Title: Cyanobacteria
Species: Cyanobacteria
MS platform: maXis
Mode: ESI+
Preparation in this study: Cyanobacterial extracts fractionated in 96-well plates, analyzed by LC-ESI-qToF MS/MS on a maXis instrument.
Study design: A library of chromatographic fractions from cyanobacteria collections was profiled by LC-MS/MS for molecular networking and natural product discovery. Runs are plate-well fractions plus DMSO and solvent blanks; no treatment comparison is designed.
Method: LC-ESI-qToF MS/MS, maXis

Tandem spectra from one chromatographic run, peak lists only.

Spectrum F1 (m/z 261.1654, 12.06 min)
164.1054:67 164.9887:55 179.9558:51 187.8521:58 188.9858:80 213.0024:51 254.2492:80 259.0794:100 259.1357:58

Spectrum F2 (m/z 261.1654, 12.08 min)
56.9019:36 92.9719:60 159.0885:50 159.1463:50 202.0004:41 219.1303:35 244.1178:34 259.0804:50 259.1165:100 259.2166:36

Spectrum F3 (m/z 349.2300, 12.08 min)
190.9823:75 261.1298:100 280.0320:70 283.9420:88 307.2361:86 315.1901:82 333.1616:63 347.1287:59 347.1653:96 347.2526:86

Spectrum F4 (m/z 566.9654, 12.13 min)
158.9622:38 159.9966:12 176.1079:8 186.0884:9 200.9524:9 225.9495:9 226.9496:100 251.1957:9 282.3135:8 294.9361:41 295.9420:9 310.3122:9 338.3727:8 362.9249:52 363.0032:12 363.9366:9 383.2371:10 408.4479:9 430.9106:62 432.9099:8 439.3162:9 466.7359:9 498.8896:9 522.5577:9 529.8168:9 564.4696:9 564.6201:15 565.3237:9

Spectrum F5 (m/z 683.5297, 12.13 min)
120.9857:36 149.0631:27 158.9648:37 161.1333:42 199.0891:31 226.9543:100 239.0882:28 265.9670:30 273.1052:38 273.1381:30 321.2430:37 342.1244:28 362.9254:51 379.2076:29 400.9853:28 422.1555:34 430.0841:31 498.6896:39 521.9398:31 551.3315:34 560.1375:27 567.8743:27 613.3397:40 614.3428:62 617.5199:27 648.8308:34 681.4148:39 681.6120:30

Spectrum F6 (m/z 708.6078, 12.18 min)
227.0027:16 363.3107:11 379.2912:9 383.2303:11 384.2357:10 431.0245:11 439.3109:30 440.3192:24 495.3827:96 496.3921:40 503.0372:10 507.2532:13 551.4579:56 552.4532:23 553.4807:10 557.0311:13 570.6326:13 575.2542:14 607.5311:21 609.6566:10 663.6097:100 664.6133:52 665.6207:10 705.6005:14 705.6524:21 705.6652:14 706.6471:16 706.6887:10

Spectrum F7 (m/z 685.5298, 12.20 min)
130.0501:11 149.1093:9 159.0397:15 227.0589:19 337.0877:9 369.9895:11 431.1318:9 476.7027:8 608.7321:8 617.0060:9 665.7786:11 682.4233:8 682.8706:11 683.7570:100 683.9587:10

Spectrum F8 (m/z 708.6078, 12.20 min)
227.0557:4 363.0954:5 383.3188:8 418.0098:2 437.4233:3 439.4095:29 440.4161:8 441.4188:2 494.8080:3 495.4986:100 496.5040:42 497.5041:9 498.5156:3 518.6267:3 551.5895:54 552.5917:19 553.5953:4 555.4656:3 570.3040:3 607.6751:26 608.6830:6 609.6782:5 663.7686:65 664.7678:33 665.7734:12 666.7755:6 670.7786:3 706.7543:5

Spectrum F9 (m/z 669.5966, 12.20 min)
95.1281:35 163.1870:37 167.2166:57 227.0585:100 241.2923:36 266.0876:51 270.3400:72 295.0796:44 323.3704:82 325.3792:33 363.0939:40 363.1561:39 379.1042:35 402.1325:52 431.1159:82 459.5491:39 470.1491:35 499.1442:53 500.1357:34 520.8140:33 534.7357:34 536.4247:39 553.5391:33 602.8088:36 605.3235:34 635.1630:37 666.9329:52 667.7175:53

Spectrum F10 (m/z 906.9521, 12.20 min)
193.1780:11 227.0581:100 228.0672:12 240.2708:13 260.7968:11 260.8868:11 295.0783:18 363.0948:36 431.1128:42 488.4479:11 500.1446:11 504.4930:11 521.5021:12 539.5690:12 562.3504:12 567.1489:25 576.5438:11 587.4976:11 635.1761:32 703.1955:21 771.2212:25 779.9063:12 839.2291:17 903.9981:24 904.1291:16 904.8973:11 904.9910:41 906.9614:15

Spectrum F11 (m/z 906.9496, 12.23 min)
159.0399:26 199.0494:10 227.0578:100 228.0581:11 241.2202:11 243.2006:19 245.2146:40 247.2289:22 249.2711:16 295.0739:26 363.0963:24 407.9593:11 431.1124:11 499.1449:16 520.4865:14 521.4116:11 521.4943:13 523.8508:10 567.1556:15 568.1661:12 606.5814:12 607.5599:19 635.1803:25 685.7664:20 703.2033:34 771.2213:35 903.9949:25 905.0069:24

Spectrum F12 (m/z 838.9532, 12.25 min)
133.1497:6 135.1579:6 146.1692:6 159.0405:13 173.1605:100 173.1895:5 174.1628:12 174.2058:7 176.2279:11 177.2229:13 209.1217:5 227.0591:67 266.0843:8 294.3626:6 295.0786:6 363.1026:11 431.1203:17 567.1591:20 568.1406:6 574.2032:6 606.2077:7 635.1794:13 670.7935:5 671.8421:6 703.2025:16 771.2181:13 771.8640:5 821.5973:6
